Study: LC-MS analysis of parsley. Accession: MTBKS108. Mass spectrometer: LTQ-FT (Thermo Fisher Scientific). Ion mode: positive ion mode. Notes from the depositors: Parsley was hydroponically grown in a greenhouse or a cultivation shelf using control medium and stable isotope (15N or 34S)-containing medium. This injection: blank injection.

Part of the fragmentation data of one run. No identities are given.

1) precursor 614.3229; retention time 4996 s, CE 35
[325.041, 36]
[388.334, 19]
[394.366, 20]
[457.307, 19]
[459.379, 31]
[515.213, 36]
[546.342, 17]
[555.235, 47]
[558.671, 25]
[568.518, 20]
[572.146, 54]
[573.302, 27]
[577.187, 24]
[578.011, 19]
[583.923, 25]
[595.527, 100]
[596.387, 93]
[597.197, 22]

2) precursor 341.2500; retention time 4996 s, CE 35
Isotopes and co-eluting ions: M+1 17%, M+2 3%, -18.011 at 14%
[109.089, 3]
[123.094, 2]
[135.106, 2]
[247.198, 3]
[307.292, 9]
[324.401, 36]
[325.289, 100]
[334.226, 2]

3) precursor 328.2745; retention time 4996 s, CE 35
[128.957, 4]
[130.027, 2]
[143.016, 3]
[155.024, 3]
[228.209, 4]
[252.064, 2]
[282.284, 5]
[292.332, 3]
[309.206, 16]
[310.289, 100]

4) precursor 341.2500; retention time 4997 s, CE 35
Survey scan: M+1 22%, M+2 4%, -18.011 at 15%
[108.973, 2]
[121.043, 5]
[135.014, 4]
[147.081, 2]
[149.133, 2]
[161.109, 2]
[217.171, 3]
[305.325, 2]
[323.262, 100]

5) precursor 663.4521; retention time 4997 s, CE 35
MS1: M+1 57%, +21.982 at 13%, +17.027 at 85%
[495.393, 6]
[496.342, 4]
[551.392, 51]
[552.357, 37]
[607.346, 100]
[608.389, 84]
[645.898, 2]

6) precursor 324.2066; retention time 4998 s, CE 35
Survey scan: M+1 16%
[212.087, 2]
[268.152, 100]

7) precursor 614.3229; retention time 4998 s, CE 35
[383.940, 32]
[395.476, 25]
[415.009, 19]
[422.341, 18]
[425.733, 19]
[439.332, 22]
[497.211, 19]
[550.332, 25]
[554.901, 18]
[556.468, 18]
[567.530, 18]
[568.331, 20]
[572.040, 18]
[573.123, 21]
[579.320, 26]
[595.387, 64]
[596.452, 100]
[597.623, 44]

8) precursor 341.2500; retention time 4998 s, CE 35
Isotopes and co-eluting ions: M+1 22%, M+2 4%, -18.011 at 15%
[123.013, 3]
[247.250, 4]
[307.336, 9]
[325.285, 100]

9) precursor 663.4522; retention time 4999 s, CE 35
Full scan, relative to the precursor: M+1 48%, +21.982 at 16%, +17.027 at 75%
[495.379, 5]
[496.454, 3]
[551.339, 44]
[552.342, 33]
[607.393, 100]
[608.354, 78]

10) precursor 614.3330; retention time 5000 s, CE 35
[328.211, 14]
[354.365, 13]
[415.425, 14]
[423.224, 16]
[539.258, 13]
[555.267, 40]
[556.382, 15]
[562.362, 16]
[567.500, 50]
[568.691, 14]
[572.673, 20]
[573.293, 30]
[575.990, 16]
[578.265, 44]
[581.378, 17]
[585.060, 27]
[595.683, 75]
[596.544, 100]

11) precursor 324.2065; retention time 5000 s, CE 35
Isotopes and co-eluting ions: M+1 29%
[212.160, 4]
[268.169, 100]

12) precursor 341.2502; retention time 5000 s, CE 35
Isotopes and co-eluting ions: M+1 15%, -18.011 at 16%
[109.039, 2]
[121.031, 3]
[123.060, 2]
[135.072, 2]
[248.253, 2]
[301.251, 2]
[307.282, 7]
[324.371, 39]
[325.360, 100]

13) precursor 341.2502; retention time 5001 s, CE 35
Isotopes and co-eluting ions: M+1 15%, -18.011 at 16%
[107.072, 2]
[109.111, 4]
[121.013, 6]
[134.977, 6]
[147.016, 5]
[149.120, 3]
[160.921, 3]
[175.045, 3]
[246.752, 3]
[248.256, 4]
[301.019, 2]
[305.251, 2]
[306.215, 3]
[314.366, 3]
[323.289, 83]
[324.289, 100]

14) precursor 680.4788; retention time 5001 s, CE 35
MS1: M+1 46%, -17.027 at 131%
[237.145, 15]
[255.016, 16]
[293.287, 16]
[344.657, 24]
[502.437, 18]
[558.658, 14]
[564.304, 20]
[587.435, 15]
[594.631, 16]
[605.969, 28]
[623.986, 20]
[634.204, 26]
[643.739, 19]
[661.460, 53]
[662.469, 100]
[663.379, 59]
[671.250, 27]
[671.899, 16]

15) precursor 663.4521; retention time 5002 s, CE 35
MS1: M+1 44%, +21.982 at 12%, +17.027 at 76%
[495.341, 4]
[496.444, 4]
[551.354, 46]
[552.368, 41]
[607.414, 100]
[608.465, 83]

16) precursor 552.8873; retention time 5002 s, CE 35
[219.210, 6]
[307.135, 7]
[357.187, 6]
[362.337, 9]
[474.961, 7]
[480.089, 7]
[484.101, 7]
[493.477, 19]
[495.495, 21]
[496.373, 100]
[497.490, 7]
[507.319, 20]
[508.198, 9]
[516.562, 14]
[525.779, 6]
[534.328, 46]
[535.295, 33]
[543.863, 21]

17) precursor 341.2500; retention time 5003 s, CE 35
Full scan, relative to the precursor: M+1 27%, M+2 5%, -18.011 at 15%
[109.121, 4]
[121.003, 5]
[135.170, 5]
[143.048, 2]
[146.963, 5]
[149.123, 4]
[161.125, 5]
[173.160, 3]
[175.127, 3]
[189.124, 2]
[203.086, 2]
[217.186, 4]
[231.252, 3]
[300.730, 3]
[305.132, 3]
[306.280, 2]
[323.268, 95]
[324.367, 100]

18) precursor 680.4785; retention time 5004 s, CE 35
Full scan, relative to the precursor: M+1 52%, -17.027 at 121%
[376.333, 16]
[435.373, 15]
[466.436, 24]
[474.370, 13]
[507.512, 16]
[513.397, 14]
[570.337, 13]
[586.574, 18]
[593.895, 33]
[604.736, 29]
[610.413, 15]
[633.512, 17]
[644.496, 22]
[648.222, 24]
[651.721, 51]
[662.056, 100]
[662.697, 35]
[663.744, 20]

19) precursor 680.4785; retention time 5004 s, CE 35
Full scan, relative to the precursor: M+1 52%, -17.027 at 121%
[417.212, 28]
[459.346, 22]
[475.328, 20]
[477.089, 24]
[509.599, 20]
[511.432, 17]
[607.365, 19]
[621.662, 30]
[623.481, 23]
[627.170, 30]
[637.628, 25]
[639.804, 19]
[645.189, 21]
[649.734, 26]
[653.646, 21]
[658.760, 18]
[662.954, 60]
[663.601, 100]

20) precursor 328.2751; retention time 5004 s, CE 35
[96.984, 2]
[109.098, 3]
[111.097, 3]
[130.067, 2]
[131.061, 2]
[143.085, 2]
[213.087, 5]
[214.118, 4]
[228.103, 5]
[281.288, 2]
[282.284, 6]
[286.811, 3]
[287.752, 3]
[292.318, 3]
[299.231, 3]
[309.256, 20]
[310.249, 100]
[311.330, 4]

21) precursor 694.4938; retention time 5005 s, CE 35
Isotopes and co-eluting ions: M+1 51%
[521.440, 2]
[607.297, 6]
[608.438, 6]
[663.389, 70]
[664.491, 100]
[677.379, 9]

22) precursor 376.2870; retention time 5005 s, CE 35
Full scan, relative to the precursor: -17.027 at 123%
[121.976, 6]
[197.055, 16]
[209.101, 7]
[264.305, 21]
[270.289, 6]
[273.156, 5]
[290.994, 10]
[318.385, 7]
[320.168, 15]
[328.700, 6]
[330.270, 17]
[335.017, 32]
[338.413, 10]
[341.195, 100]
[348.037, 5]
[358.156, 99]
[358.995, 33]
[367.443, 14]

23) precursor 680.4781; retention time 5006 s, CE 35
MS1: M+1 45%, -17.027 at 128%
[420.964, 9]
[430.717, 10]
[471.432, 12]
[483.076, 11]
[489.480, 10]
[535.589, 14]
[545.176, 10]
[577.236, 8]
[579.856, 10]
[620.424, 12]
[638.863, 31]
[644.463, 31]
[647.992, 9]
[651.557, 15]
[656.913, 9]
[661.590, 16]
[662.680, 100]
[663.735, 19]

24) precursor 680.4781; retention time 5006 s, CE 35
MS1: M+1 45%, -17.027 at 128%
[195.088, 12]
[227.201, 12]
[253.307, 15]
[362.701, 14]
[407.387, 13]
[473.795, 24]
[539.597, 14]
[597.463, 15]
[606.829, 23]
[619.677, 18]
[625.603, 45]
[627.557, 13]
[645.294, 36]
[649.109, 12]
[662.403, 28]
[663.483, 100]
[664.573, 17]
[672.187, 22]

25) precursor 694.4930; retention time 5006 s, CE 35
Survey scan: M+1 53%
[607.419, 9]
[662.911, 6]
[663.542, 100]

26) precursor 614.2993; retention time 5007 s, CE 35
[291.339, 30]
[311.727, 12]
[347.210, 11]
[396.170, 12]
[398.265, 11]
[483.267, 11]
[497.318, 18]
[505.398, 14]
[509.655, 13]
[534.294, 14]
[539.285, 14]
[568.543, 13]
[570.124, 16]
[572.277, 48]
[579.423, 12]
[586.375, 18]
[595.579, 100]
[596.615, 78]

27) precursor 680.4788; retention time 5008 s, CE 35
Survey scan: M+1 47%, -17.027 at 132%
[331.413, 10]
[363.295, 15]
[381.152, 11]
[403.102, 15]
[447.425, 9]
[485.570, 16]
[569.302, 14]
[593.275, 12]
[602.068, 9]
[619.638, 10]
[625.109, 39]
[635.062, 46]
[639.797, 14]
[645.325, 15]
[653.013, 10]
[663.363, 100]
[664.291, 20]
[664.894, 17]

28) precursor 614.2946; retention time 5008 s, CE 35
[381.345, 15]
[401.224, 10]
[408.117, 10]
[415.380, 7]
[418.755, 9]
[493.301, 10]
[524.368, 11]
[525.677, 8]
[527.287, 10]
[533.338, 12]
[568.485, 14]
[569.338, 12]
[572.463, 17]
[577.486, 9]
[579.340, 15]
[595.482, 63]
[596.374, 100]
[605.782, 19]

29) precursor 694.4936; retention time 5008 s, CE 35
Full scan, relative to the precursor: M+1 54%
[607.289, 5]
[663.456, 100]
[676.376, 2]

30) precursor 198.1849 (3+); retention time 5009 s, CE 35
[66.989, 22]
[69.011, 36]
[80.975, 49]
[83.054, 97]
[86.032, 20]
[93.062, 65]
[94.983, 46]
[97.056, 100]
[99.949, 40]
[107.005, 60]
[110.913, 34]
[114.022, 36]
[121.130, 50]
[125.106, 20]
[128.134, 34]
[156.143, 22]
[163.159, 21]
[180.037, 29]

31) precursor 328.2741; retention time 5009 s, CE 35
[128.876, 3]
[129.997, 2]
[155.068, 2]
[156.990, 3]
[214.182, 3]
[216.156, 2]
[228.245, 4]
[250.208, 6]
[281.296, 3]
[282.273, 4]
[292.296, 7]
[310.249, 100]
[311.242, 4]

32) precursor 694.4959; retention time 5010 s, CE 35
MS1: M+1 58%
[607.418, 6]
[663.470, 100]

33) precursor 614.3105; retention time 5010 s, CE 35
[215.002, 12]
[333.800, 12]
[483.527, 25]
[508.353, 20]
[524.457, 16]
[532.969, 12]
[555.417, 19]
[557.303, 18]
[567.548, 22]
[570.643, 19]
[573.269, 32]
[578.446, 29]
[583.218, 16]
[590.097, 16]
[595.745, 100]
[596.474, 49]
[597.650, 21]
[605.461, 24]

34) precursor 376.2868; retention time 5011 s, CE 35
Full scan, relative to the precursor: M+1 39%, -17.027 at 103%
[121.981, 9]
[161.190, 9]
[219.191, 11]
[220.216, 9]
[258.184, 10]
[302.182, 9]
[313.324, 14]
[320.257, 19]
[329.875, 9]
[335.051, 8]
[340.343, 13]
[341.285, 70]
[348.262, 10]
[354.246, 14]
[355.353, 9]
[358.073, 100]
[359.190, 64]
[366.830, 46]

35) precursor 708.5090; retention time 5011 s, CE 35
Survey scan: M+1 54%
[607.430, 17]
[663.409, 100]
[689.742, 2]
[690.547, 4]

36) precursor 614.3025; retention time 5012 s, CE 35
[387.434, 13]
[479.108, 14]
[481.509, 18]
[499.248, 18]
[525.577, 31]
[561.350, 18]
[565.450, 28]
[567.722, 23]
[568.594, 17]
[570.410, 14]
[572.390, 59]
[573.260, 21]
[578.346, 17]
[579.332, 18]
[590.855, 25]
[595.533, 58]
[596.403, 100]
[597.327, 19]

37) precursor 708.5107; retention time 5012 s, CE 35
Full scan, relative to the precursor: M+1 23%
[607.403, 17]
[663.358, 100]
[673.382, 3]
[690.897, 2]

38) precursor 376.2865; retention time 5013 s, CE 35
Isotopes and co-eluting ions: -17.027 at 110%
[134.912, 10]
[159.166, 8]
[193.103, 42]
[235.129, 10]
[242.135, 9]
[244.302, 14]
[288.360, 9]
[313.135, 28]
[327.236, 33]
[333.172, 17]
[335.154, 71]
[341.331, 98]
[356.397, 10]
[358.106, 90]
[359.008, 100]
[360.208, 13]
[360.866, 9]
[370.223, 12]

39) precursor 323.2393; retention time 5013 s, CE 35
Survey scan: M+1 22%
[95.094, 11]
[105.059, 12]
[121.148, 22]
[133.104, 12]
[135.057, 16]
[149.102, 16]
[150.990, 11]
[157.085, 12]
[165.075, 11]
[169.106, 16]
[183.085, 25]
[197.098, 11]
[209.097, 15]
[245.272, 19]
[247.254, 46]
[287.221, 13]
[295.260, 14]
[305.262, 100]

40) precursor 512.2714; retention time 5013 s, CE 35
[220.905, 21]
[326.119, 19]
[378.954, 15]
[389.096, 20]
[398.372, 20]
[423.453, 15]
[424.234, 22]
[427.972, 18]
[440.220, 26]
[452.483, 17]
[457.022, 15]
[461.184, 18]
[467.905, 27]
[471.048, 26]
[477.093, 19]
[494.473, 100]
[495.444, 64]
[503.308, 35]

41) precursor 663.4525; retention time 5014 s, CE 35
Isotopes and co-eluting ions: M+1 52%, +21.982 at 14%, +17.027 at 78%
[495.317, 6]
[551.394, 52]
[607.411, 100]

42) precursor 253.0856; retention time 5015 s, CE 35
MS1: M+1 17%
[102.904, 4]
[109.084, 4]
[122.977, 4]
[129.007, 11]
[139.081, 4]
[150.956, 100]
[152.006, 10]
[167.053, 5]
[169.202, 6]
[179.131, 5]
[183.156, 4]
[197.238, 7]
[212.073, 4]
[225.077, 8]
[235.202, 25]
[238.039, 13]
[238.961, 5]
[253.082, 43]

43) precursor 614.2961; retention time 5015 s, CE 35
[293.147, 42]
[295.290, 41]
[323.123, 33]
[367.287, 39]
[393.329, 23]
[415.415, 24]
[439.363, 27]
[509.462, 26]
[525.305, 31]
[555.449, 53]
[567.589, 67]
[569.480, 61]
[573.121, 57]
[583.193, 37]
[595.611, 100]
[596.631, 50]
[597.488, 53]
[604.730, 25]

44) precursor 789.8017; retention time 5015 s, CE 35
[353.680, 7]
[369.451, 6]
[537.371, 7]
[545.497, 5]
[601.546, 8]
[677.552, 12]
[689.407, 7]
[691.316, 7]
[697.499, 9]
[715.151, 7]
[725.448, 13]
[733.399, 100]
[734.052, 9]
[743.299, 24]
[753.308, 11]
[755.169, 11]
[757.343, 9]
[771.627, 50]

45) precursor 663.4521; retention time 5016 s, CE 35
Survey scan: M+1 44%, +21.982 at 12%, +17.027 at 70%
[495.351, 6]
[551.311, 52]
[607.372, 100]

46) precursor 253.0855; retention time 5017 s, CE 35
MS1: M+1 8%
[103.072, 3]
[109.060, 3]
[123.069, 3]
[129.005, 13]
[151.064, 100]
[151.950, 7]
[166.988, 3]
[169.050, 3]
[175.119, 3]
[179.113, 3]
[181.235, 3]
[185.130, 3]
[197.217, 9]
[217.211, 8]
[224.170, 3]
[225.193, 21]
[235.243, 27]
[238.070, 14]

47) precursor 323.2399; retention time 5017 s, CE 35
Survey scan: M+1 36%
[104.893, 10]
[106.993, 10]
[135.115, 18]
[149.174, 17]
[153.129, 12]
[161.030, 12]
[169.100, 19]
[183.193, 21]
[197.148, 10]
[227.148, 15]
[235.127, 13]
[247.304, 34]
[265.254, 15]
[267.175, 11]
[277.269, 10]
[287.340, 20]
[305.215, 100]
[308.281, 12]

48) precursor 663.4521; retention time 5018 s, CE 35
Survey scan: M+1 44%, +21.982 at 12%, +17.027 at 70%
[497.335, 3]
[502.064, 2]
[514.287, 3]
[551.604, 15]
[552.381, 44]
[553.327, 34]
[600.860, 2]
[607.342, 9]
[608.413, 100]
[609.449, 79]
[647.341, 14]
[656.174, 3]

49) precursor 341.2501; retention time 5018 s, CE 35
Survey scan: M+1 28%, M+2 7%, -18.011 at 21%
[109.111, 2]
[121.081, 3]
[135.051, 4]
[147.036, 2]
[161.077, 3]
[175.135, 2]
[231.181, 2]
[323.272, 100]

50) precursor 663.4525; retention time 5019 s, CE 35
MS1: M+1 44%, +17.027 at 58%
[495.404, 6]
[551.357, 50]
[607.406, 100]

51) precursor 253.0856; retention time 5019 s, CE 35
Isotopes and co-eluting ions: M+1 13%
[105.048, 3]
[122.984, 4]
[129.033, 14]
[150.956, 100]
[152.043, 7]
[167.033, 5]
[169.184, 5]
[174.881, 6]
[176.953, 6]
[193.137, 3]
[195.113, 4]
[197.094, 7]
[207.076, 6]
[217.198, 10]
[225.161, 19]
[235.178, 34]
[238.173, 13]
[239.230, 5]

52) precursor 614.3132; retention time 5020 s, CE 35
[267.130, 27]
[281.308, 15]
[472.320, 16]
[483.695, 16]
[513.926, 14]
[558.668, 30]
[560.607, 29]
[567.833, 28]
[570.503, 18]
[572.396, 37]
[577.498, 17]
[581.861, 17]
[589.437, 15]
[595.384, 97]
[596.181, 100]
[597.347, 16]
[599.521, 14]
[605.547, 16]

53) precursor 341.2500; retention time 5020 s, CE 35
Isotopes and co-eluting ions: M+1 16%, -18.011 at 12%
[120.990, 4]
[135.077, 4]
[149.154, 3]
[160.988, 2]
[231.178, 2]
[247.270, 5]
[305.255, 3]
[323.285, 100]

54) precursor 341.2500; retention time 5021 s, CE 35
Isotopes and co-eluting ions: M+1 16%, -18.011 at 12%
[109.097, 2]
[123.151, 2]
[247.309, 3]
[249.298, 3]
[301.315, 3]
[307.326, 6]
[324.390, 43]
[325.300, 100]

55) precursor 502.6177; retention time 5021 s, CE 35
[251.059, 10]
[281.145, 10]
[375.023, 18]
[387.323, 16]
[413.390, 12]
[415.395, 16]
[443.100, 14]
[446.486, 13]
[447.327, 10]
[457.467, 15]
[466.525, 17]
[467.262, 22]
[468.191, 12]
[479.229, 11]
[482.193, 19]
[484.544, 100]
[485.466, 54]
[487.070, 17]

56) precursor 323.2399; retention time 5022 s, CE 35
[107.000, 12]
[121.051, 19]
[131.073, 7]
[135.025, 17]
[149.105, 8]
[169.041, 13]
[170.936, 13]
[183.082, 16]
[195.166, 15]
[197.117, 13]
[207.082, 8]
[239.148, 10]
[245.299, 21]
[247.239, 35]
[265.104, 15]
[267.199, 7]
[287.324, 16]
[305.206, 100]

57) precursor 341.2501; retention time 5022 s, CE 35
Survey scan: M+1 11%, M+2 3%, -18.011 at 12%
[121.082, 3]
[135.108, 4]
[231.148, 2]
[247.224, 6]
[305.213, 3]
[323.271, 100]

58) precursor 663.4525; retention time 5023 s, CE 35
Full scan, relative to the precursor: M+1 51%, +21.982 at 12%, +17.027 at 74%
[495.847, 4]
[496.471, 2]
[551.285, 46]
[552.326, 36]
[607.362, 100]
[608.375, 75]

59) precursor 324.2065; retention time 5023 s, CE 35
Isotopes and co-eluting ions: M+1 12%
[212.142, 4]
[268.198, 100]

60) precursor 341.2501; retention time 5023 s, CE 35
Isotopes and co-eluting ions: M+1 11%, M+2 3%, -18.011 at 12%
[109.086, 3]
[247.295, 4]
[307.314, 8]
[324.340, 29]
[325.269, 100]
